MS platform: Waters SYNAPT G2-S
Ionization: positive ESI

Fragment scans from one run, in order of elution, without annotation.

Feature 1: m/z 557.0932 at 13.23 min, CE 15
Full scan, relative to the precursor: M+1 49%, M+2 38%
mz	129.8676	174.0465	234.1406	262.7762	285.8527	286.8571	318.8306	353.3932	364.4371	376.4529	397.1442	430.4610	475.0934	499.0596	511.8015	529.1780	557.0851	557.0959
rel_int	0.200	0.288	0.228	0.192	0.292	0.216	0.196	0.192	0.311	0.404	0.216	0.272	0.264	0.280	0.224	0.216	0.543	1.000

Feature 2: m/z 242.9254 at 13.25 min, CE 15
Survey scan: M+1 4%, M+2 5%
mz	106.0667	115.0573	118.0691	133.0772	134.8699	146.0692	160.0867	165.1150	171.1048	187.1227	188.0830	196.8854	197.0335	200.1154	201.1066	202.0996	204.1095	228.1331
rel_int	0.209	0.284	0.791	0.313	1.000	0.343	0.522	0.209	0.254	0.433	0.418	0.358	0.418	0.463	0.313	0.224	0.209	0.343

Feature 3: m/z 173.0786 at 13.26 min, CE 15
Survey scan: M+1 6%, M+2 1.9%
mz	100.1120	101.1166	108.0820	119.0613	128.1425	130.0684	135.0941	144.0872	145.0780	158.0849	162.0959
rel_int	0.512	0.683	0.610	0.537	0.406	1.000	0.634	0.634	0.405	0.610	0.585

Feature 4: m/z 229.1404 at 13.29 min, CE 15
mz	102.9577	105.0640	106.0036	114.9582	121.9337	122.9948	124.0870	132.9819	148.0841	148.0885	173.7863	175.8439	189.1125	213.0470	213.1156	214.1133	219.2483	229.1388
rel_int	0.374	0.290	0.320	0.366	0.435	0.358	0.449	0.404	0.495	1.000	0.466	0.458	0.343	0.496	0.290	0.343	0.366	0.297

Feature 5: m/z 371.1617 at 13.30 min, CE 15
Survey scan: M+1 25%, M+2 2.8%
mz	110.0740	170.0030	177.1177	178.7874	189.8507	199.9894	201.0812	202.8921	260.0606	274.1981	294.0526	333.0933	343.0811	357.2400	367.0241	371.1593	371.1656
rel_int	0.231	0.202	0.260	0.260	0.260	0.212	0.193	0.308	0.183	0.222	0.145	0.173	0.173	0.193	0.145	0.287	1.000

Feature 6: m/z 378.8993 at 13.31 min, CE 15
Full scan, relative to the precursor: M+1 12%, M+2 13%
mz	106.9519	132.8742	157.0235	171.9445	191.9154	197.1032	234.1502	240.0215	256.1275	259.0859	283.1907	309.0698	311.1587	311.2542	312.0988	340.1424	364.8947	365.7611
rel_int	0.488	0.585	0.561	0.537	0.583	0.683	0.463	0.854	1.000	0.537	0.610	0.634	0.537	0.585	0.585	0.708	0.732	0.537

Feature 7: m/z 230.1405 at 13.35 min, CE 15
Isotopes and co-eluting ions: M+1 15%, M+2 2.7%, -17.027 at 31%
mz	131.0621	132.0706	144.8937	148.0841	148.0889	149.0762	149.0874	172.0886	180.9995	184.9864	189.1114	190.0971	191.9609	202.0058	205.0461	209.0402	213.0421	230.1374
rel_int	0.424	0.284	0.515	0.326	0.386	0.310	0.450	0.311	0.273	0.288	1.000	0.379	0.318	0.326	0.273	0.341	0.295	0.781

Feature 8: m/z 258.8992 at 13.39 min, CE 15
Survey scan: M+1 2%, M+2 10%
mz	114.9008	116.9313	116.9697	119.1624	120.9984	122.9734	144.9099	146.9097	158.8876	159.8705	160.8888	170.9033	176.9610	199.1302	203.0320	216.9447	220.8846	222.1052
rel_int	1.000	0.245	0.264	0.425	0.349	0.283	0.621	0.387	0.454	0.349	0.307	0.359	0.444	0.245	0.387	0.236	0.245	0.283

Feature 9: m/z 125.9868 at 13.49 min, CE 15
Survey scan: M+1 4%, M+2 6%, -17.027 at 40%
mz	113.9625
rel_int	1.000

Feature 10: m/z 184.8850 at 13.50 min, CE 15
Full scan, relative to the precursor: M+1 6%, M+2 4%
mz	100.9557	101.9492	101.9553	116.9341	120.9687	127.0536	143.9182	144.0817	145.9190	157.8692
rel_int	0.383	1.000	0.341	0.287	0.239	0.239	0.542	0.494	0.829	0.351

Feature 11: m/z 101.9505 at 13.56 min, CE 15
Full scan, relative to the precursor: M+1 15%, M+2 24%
mz	100.8976	101.6832
rel_int	1.000	0.824

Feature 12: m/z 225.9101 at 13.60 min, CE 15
mz	101.9504	101.9626	107.0694	120.9539	132.9050	142.9430	144.9002	144.9897	145.1174	156.8918	167.9221	172.8560	172.8871	185.1099	187.1286	207.8562	210.8762
rel_int	0.273	0.309	0.400	0.527	0.618	0.436	1.000	0.255	0.891	0.454	0.345	0.309	0.291	0.400	0.345	0.527	0.309

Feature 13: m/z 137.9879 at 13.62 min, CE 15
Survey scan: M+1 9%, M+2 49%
mz	103.3434	105.1547	112.2574	117.7198	125.9735
rel_int	0.211	0.221	1.000	0.200	0.179

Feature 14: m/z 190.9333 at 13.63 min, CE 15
mz	104.9587	114.8520	127.8934	134.0399	134.8927	135.0413	156.9615	157.1635
rel_int	0.084	1.000	0.140	0.125	0.100	0.164	0.090	0.080

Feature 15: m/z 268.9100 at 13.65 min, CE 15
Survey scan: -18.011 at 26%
mz	123.9637	132.9038	133.9057	141.9232	143.0606	148.9239	149.9058	150.9162	152.9042	156.8916	166.9327	180.8823	181.7902	184.8608	211.8866	216.8287	239.2392	247.8510
rel_int	0.436	0.491	0.582	0.400	0.345	1.000	0.542	0.473	0.345	0.618	0.545	0.600	0.473	0.345	0.563	0.473	0.400	0.545

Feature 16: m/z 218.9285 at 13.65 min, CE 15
mz	109.0094	113.9636	118.9196	121.8385	128.0632	131.9731	136.9297	138.9679	139.1607	177.0491	186.0431	211.8659	214.8360
rel_int	0.254	0.282	1.000	0.302	0.873	0.349	0.508	0.316	0.317	0.413	0.413	0.222	0.302

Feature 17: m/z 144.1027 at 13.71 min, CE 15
mz	102.9544	103.9557	129.9837	144.1003
rel_int	1.000	0.833	0.312	0.644

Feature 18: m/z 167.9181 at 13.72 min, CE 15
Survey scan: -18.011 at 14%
mz	102.9705	103.0175	112.9578	122.9685	130.0046	156.0881	156.8014
rel_int	0.193	0.235	0.596	0.523	0.128	0.248	1.000

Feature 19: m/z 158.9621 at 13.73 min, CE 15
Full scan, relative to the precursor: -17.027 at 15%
mz	159.2681
rel_int	1.000

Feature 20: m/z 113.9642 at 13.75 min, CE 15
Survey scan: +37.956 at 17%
mz	102.7494	103.9855	105.6592
rel_int	0.560	1.000	0.300

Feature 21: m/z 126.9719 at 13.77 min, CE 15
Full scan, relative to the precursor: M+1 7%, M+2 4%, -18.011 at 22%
mz	125.1761
rel_int	1.000

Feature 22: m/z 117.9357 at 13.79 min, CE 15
mz	103.8510
rel_int	1.000

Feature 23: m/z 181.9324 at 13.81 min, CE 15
mz	100.9584	123.0680	123.8709	124.0513	132.9052	138.0688	143.1651	144.8148	146.0060	156.0925
rel_int	0.955	1.000	0.306	0.362	0.449	0.531	0.286	0.343	0.510	0.653

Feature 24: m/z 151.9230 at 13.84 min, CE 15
mz	107.5826	110.9645	113.9647
rel_int	0.588	0.647	1.000

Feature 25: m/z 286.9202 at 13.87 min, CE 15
mz	128.8728	130.9107	168.9247	172.8579	172.8630	173.8434	189.8724	202.8950	205.8613	206.8534	207.8515	209.8738	210.8698	222.0567	227.8783	227.8848	229.8742	262.8080
rel_int	0.163	0.133	0.153	0.126	0.268	0.140	0.118	0.199	0.146	0.124	0.199	1.000	0.188	0.137	0.228	0.394	0.156	0.120

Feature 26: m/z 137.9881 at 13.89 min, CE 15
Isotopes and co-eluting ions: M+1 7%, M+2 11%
mz	103.7392	108.2941	108.8052	117.3443	122.0590	122.5733
rel_int	0.781	0.652	0.390	1.000	0.610	0.342

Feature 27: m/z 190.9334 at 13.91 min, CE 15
mz	107.0468	112.9594	114.9341	119.0208	132.9056	149.9064	160.9383	167.9167	171.8362
rel_int	0.395	0.224	0.250	0.487	1.000	0.250	0.263	0.237	0.302

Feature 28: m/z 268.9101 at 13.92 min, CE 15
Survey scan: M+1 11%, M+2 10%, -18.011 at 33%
mz	128.8756	132.9003	132.9070	133.9110	148.9212	150.9140	151.8931	166.9317	167.9144	176.8953	182.8976	185.8847	191.8114	192.9389	198.9267	210.8795	212.8789	264.7990
rel_int	0.219	0.252	0.642	0.139	0.224	0.143	0.184	1.000	0.141	0.119	0.229	0.259	0.194	0.144	0.219	0.149	0.192	0.224

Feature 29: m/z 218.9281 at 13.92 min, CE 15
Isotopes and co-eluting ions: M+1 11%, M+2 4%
mz	114.9629	119.1261	122.9486	128.0607	130.9107	133.9111	134.9435	136.9313	137.9816	144.8660	151.0371	151.9223	160.9130	165.9018	169.9403	194.9408	209.8749
rel_int	0.214	0.299	0.524	0.442	0.312	1.000	0.199	0.242	0.199	0.199	0.399	0.826	0.399	0.271	0.542	0.271	0.271

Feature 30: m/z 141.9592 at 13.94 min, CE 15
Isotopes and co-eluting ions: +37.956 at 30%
mz	102.0160	104.9548	105.9552	115.6226	122.4433
rel_int	0.515	1.000	0.606	0.424	0.485

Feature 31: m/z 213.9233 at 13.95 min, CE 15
mz	100.9344	101.9394	103.9455	113.9637	113.9687	124.9585	132.9061	133.1372	137.8652	139.9418	143.8605	163.0627	167.9195	181.1233	181.7977	182.1011	202.8421	205.8664
rel_int	0.443	0.628	0.214	0.303	0.326	0.843	0.281	0.214	0.443	0.214	1.000	0.257	0.256	0.400	0.271	0.257	0.357	0.443

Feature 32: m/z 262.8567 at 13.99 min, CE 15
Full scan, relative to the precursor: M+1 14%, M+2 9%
mz	130.0498	132.9021	133.9120	134.9533	145.8987	150.9138	151.9197	151.9252	167.9167	168.9250	176.8995	187.8951	188.8587	196.9252	221.8733	222.2200	234.9695	243.7666
rel_int	0.276	0.181	0.813	0.095	0.132	0.173	0.272	1.000	0.359	0.115	0.136	0.128	0.148	0.107	0.095	0.111	0.103	0.103

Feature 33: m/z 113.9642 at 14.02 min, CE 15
mz	104.2948	111.4771
rel_int	0.790	1.000

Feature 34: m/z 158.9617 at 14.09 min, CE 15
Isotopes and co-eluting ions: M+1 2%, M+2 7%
mz	100.0558	101.6631	117.9374	144.0758	154.7640
rel_int	1.000	0.517	0.655	0.793	0.516

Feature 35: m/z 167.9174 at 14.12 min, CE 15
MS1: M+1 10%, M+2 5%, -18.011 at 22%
mz	111.9474	112.9514	112.9575	132.9062
rel_int	0.729	0.138	1.000	0.271

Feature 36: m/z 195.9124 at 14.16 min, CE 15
mz	136.9281	138.9524	139.9534	145.9320	147.8115	154.8861	155.0028	171.1234	172.0598	172.9169	189.0554	191.0413	194.0132
rel_int	0.515	0.687	1.000	0.576	0.455	0.455	0.727	0.879	0.606	0.667	0.697	0.788	0.783

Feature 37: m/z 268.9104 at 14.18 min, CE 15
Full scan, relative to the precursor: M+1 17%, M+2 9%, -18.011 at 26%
mz	128.8936	132.9025	148.9214	149.9067	150.9153	157.8901	166.9309	168.8714	186.8772	189.8828	192.8702	195.9143	210.8815	212.8685	221.8747	226.8789	228.8879	265.7971
rel_int	0.406	0.762	0.823	0.833	0.312	0.448	1.000	0.427	0.375	0.250	0.594	0.354	0.938	0.510	0.312	0.323	0.531	0.354

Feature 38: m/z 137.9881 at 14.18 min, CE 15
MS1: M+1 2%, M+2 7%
mz	116.8483
rel_int	1.000

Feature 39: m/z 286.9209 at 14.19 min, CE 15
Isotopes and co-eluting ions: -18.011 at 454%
mz	166.9307	169.8842	172.8625	191.8589	191.8625	209.8719	210.8695	210.8758	210.8841	211.8720	212.8680	212.8736	219.8975	227.8835	247.8810	250.9015	253.2510	266.8789
rel_int	0.095	0.085	0.093	0.087	0.057	1.000	0.054	0.063	0.074	0.159	0.102	0.059	0.045	0.390	0.071	0.050	0.042	0.050

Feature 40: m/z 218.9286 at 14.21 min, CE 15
mz	116.9323	118.8577	118.9210	119.0199	120.9539	136.0215	136.9281	140.9569	143.1337	151.9220	156.9787	164.0658	166.1044	177.0462	177.8874	209.1787	211.0637	215.0734
rel_int	0.208	0.260	1.000	0.188	0.188	0.360	0.188	0.500	0.229	0.333	0.198	0.385	0.188	0.219	0.531	0.500	0.281	0.323

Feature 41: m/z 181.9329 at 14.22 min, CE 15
mz	101.3011	109.2246	140.9510	178.2961
rel_int	0.539	0.595	1.000	0.459

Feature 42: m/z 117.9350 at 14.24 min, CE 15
mz	118.0857
rel_int	1.000

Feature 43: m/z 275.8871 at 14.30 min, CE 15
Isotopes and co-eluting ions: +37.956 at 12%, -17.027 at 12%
mz	128.8738	128.8779	132.9015	132.9058	133.9121	148.9174	149.9070	149.9258	150.9154	151.9233	158.9268	165.1107	167.9164	168.9171	172.8635	195.9113	201.0500	206.8232
rel_int	0.251	0.129	0.194	0.159	1.000	0.158	0.265	0.171	0.415	0.440	0.128	0.120	0.299	0.201	0.282	0.274	0.419	0.154

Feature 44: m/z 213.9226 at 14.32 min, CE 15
mz	101.9401	113.9637	130.9438	132.9069	136.8939	139.9668	150.9132	172.8599	176.8981
rel_int	0.294	0.384	0.333	1.000	0.314	0.549	0.294	0.373	0.431

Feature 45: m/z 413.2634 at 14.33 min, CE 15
mz	248.8291	249.8333	249.8462	264.8000	264.8087	267.1790	267.7990	284.2455	292.8429	293.8191	294.8267	306.2827	311.8382	315.7711	315.7816	322.8856	339.8354	346.7854
rel_int	0.709	0.396	0.824	0.478	0.412	0.363	0.428	0.561	0.857	0.396	0.412	0.494	1.000	0.461	0.475	0.412	0.742	0.561

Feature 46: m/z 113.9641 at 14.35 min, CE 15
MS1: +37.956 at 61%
mz	105.0707	105.2029	109.3669
rel_int	1.000	0.709	0.452

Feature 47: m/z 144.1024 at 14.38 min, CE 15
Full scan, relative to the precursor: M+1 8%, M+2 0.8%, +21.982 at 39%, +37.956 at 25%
mz	131.4965	144.1029
rel_int	0.654	1.000

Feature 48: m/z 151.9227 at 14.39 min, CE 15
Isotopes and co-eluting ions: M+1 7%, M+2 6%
mz	113.9647	128.0385	143.8909
rel_int	1.000	0.905	0.452

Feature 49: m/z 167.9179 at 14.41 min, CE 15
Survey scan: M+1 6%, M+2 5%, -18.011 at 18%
mz	115.0562	124.3421	152.0624
rel_int	0.388	1.000	0.592

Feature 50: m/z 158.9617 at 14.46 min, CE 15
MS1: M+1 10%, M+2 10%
mz	109.0117	113.9658	128.0596
rel_int	1.000	0.703	0.518

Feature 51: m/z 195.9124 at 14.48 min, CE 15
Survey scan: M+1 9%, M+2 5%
mz	120.9419	120.9533	138.9395	150.1142	153.9134	155.0414
rel_int	1.000	0.531	0.493	0.594	0.750	0.656

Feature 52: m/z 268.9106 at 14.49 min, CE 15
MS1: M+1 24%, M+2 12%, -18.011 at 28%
mz	132.9027	133.9122	148.9245	149.9046	153.8632	166.9342	167.9149	168.9297	174.8715	181.8726	192.8714	198.1262	208.8849	210.8793	210.8856	211.8859	212.8902	242.0736
rel_int	0.596	0.220	1.000	0.733	0.220	0.707	0.330	0.381	0.220	0.202	0.560	0.229	0.220	0.792	0.246	0.312	0.220	0.330

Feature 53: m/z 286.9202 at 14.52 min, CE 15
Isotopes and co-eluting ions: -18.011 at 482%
mz	132.9043	148.9225	151.8979	155.8969	171.8608	172.8627	192.8722	200.8271	209.8740	210.8717	210.8840	211.8704	212.8670	227.8837	229.8685	245.8947	250.8984	268.8858
rel_int	0.098	0.055	0.067	0.071	0.055	0.089	0.128	0.065	1.000	0.293	0.054	0.157	0.057	0.091	0.088	0.132	0.097	0.073

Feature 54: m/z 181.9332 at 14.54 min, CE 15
mz	104.9014	130.8266	146.1038	160.1306	176.2069
rel_int	0.543	0.600	1.000	0.427	0.628

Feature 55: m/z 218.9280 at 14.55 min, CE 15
mz	105.9823	118.9206	120.0818	130.9106	131.9153	132.9055	133.9126	142.0351	143.0746	149.9068	150.9169	168.8782	169.9336	170.9265	172.0743	177.0464
rel_int	0.234	0.422	0.625	0.248	0.234	0.855	1.000	0.438	0.844	0.234	0.312	0.312	0.234	0.310	0.672	0.562

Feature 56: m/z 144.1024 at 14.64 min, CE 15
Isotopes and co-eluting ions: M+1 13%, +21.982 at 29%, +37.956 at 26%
mz	144.0987	144.1050
rel_int	0.977	1.000

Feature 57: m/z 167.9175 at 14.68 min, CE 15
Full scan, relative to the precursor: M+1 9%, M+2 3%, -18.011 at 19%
mz	115.1273	115.3021	127.0512
rel_int	0.280	0.597	1.000

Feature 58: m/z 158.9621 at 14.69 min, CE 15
mz	131.2235
rel_int	1.000

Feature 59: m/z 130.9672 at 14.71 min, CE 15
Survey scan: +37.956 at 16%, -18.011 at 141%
mz	103.0553
rel_int	1.000

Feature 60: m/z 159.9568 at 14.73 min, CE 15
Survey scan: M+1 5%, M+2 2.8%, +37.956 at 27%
mz	113.9637	116.9742	130.8417	131.8878	143.9221
rel_int	0.221	0.279	0.500	1.000	0.676

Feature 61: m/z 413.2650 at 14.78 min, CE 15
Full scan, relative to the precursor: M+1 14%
mz	234.8649	248.8292	249.8356	265.8272	279.8395	287.8108	293.7663	303.7957	308.8108	311.8055	314.8216	329.8463	336.8048	338.7892	345.8253	349.2556	377.1714	413.2659
rel_int	0.301	0.327	0.398	0.310	0.283	0.425	0.310	0.336	0.274	0.425	0.416	0.504	0.283	0.327	0.283	0.540	0.460	1.000

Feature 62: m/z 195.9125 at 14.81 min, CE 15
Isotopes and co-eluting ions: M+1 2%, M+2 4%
mz	104.0132	114.8983	118.9206	127.0164	129.9095	132.9037	134.0378	136.9313	139.0661	139.1122	140.0703	167.9138
rel_int	0.750	0.425	0.375	0.575	0.375	1.000	0.375	0.425	0.475	0.442	0.493	0.400

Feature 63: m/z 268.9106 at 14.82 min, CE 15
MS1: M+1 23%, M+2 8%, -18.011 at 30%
mz	125.1263	132.9032	148.9200	148.9253	149.9069	151.9138	156.8953	160.8835	168.9321	173.8737	192.8701	210.8790	210.8854	215.7792	222.1633	228.8888	228.8936	232.8596
rel_int	0.247	0.258	0.208	0.206	0.333	0.419	0.301	0.538	0.301	0.215	1.000	0.325	0.556	0.212	0.376	0.406	0.241	0.452

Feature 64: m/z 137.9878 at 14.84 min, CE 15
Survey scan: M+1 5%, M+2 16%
mz	105.0526
rel_int	1.000

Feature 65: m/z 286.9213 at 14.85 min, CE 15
mz	171.9813	179.0254	180.9377	192.8735	193.2285	193.8798	207.8751	209.8749	210.8757	210.8840	211.8710	212.8703	227.8849	228.8832	229.8754	240.2172	250.8945	269.7148
rel_int	0.049	0.056	0.148	0.173	0.049	0.068	0.056	1.000	0.268	0.167	0.095	0.191	0.474	0.067	0.088	0.050	0.058	0.061

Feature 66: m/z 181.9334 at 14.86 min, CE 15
mz	100.9320	129.0882	132.9021	149.9049	151.0934	157.8184	167.9194	174.8721
rel_int	1.000	0.906	1.000	0.812	0.812	0.594	0.688	0.744

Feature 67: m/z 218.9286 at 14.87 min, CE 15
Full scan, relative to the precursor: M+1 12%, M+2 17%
mz	116.9314	118.9205	130.9132	132.9061	133.9113	136.9308	148.0944	151.9195	167.8272	176.9330	183.0874	189.9935
rel_int	0.117	0.096	0.165	1.000	0.196	0.258	0.121	0.097	0.344	0.102	0.203	0.221

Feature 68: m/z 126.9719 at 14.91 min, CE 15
mz	108.5264
rel_int	1.000

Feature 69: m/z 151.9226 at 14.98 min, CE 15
mz	113.9655	135.2906
rel_int	1.000	0.266
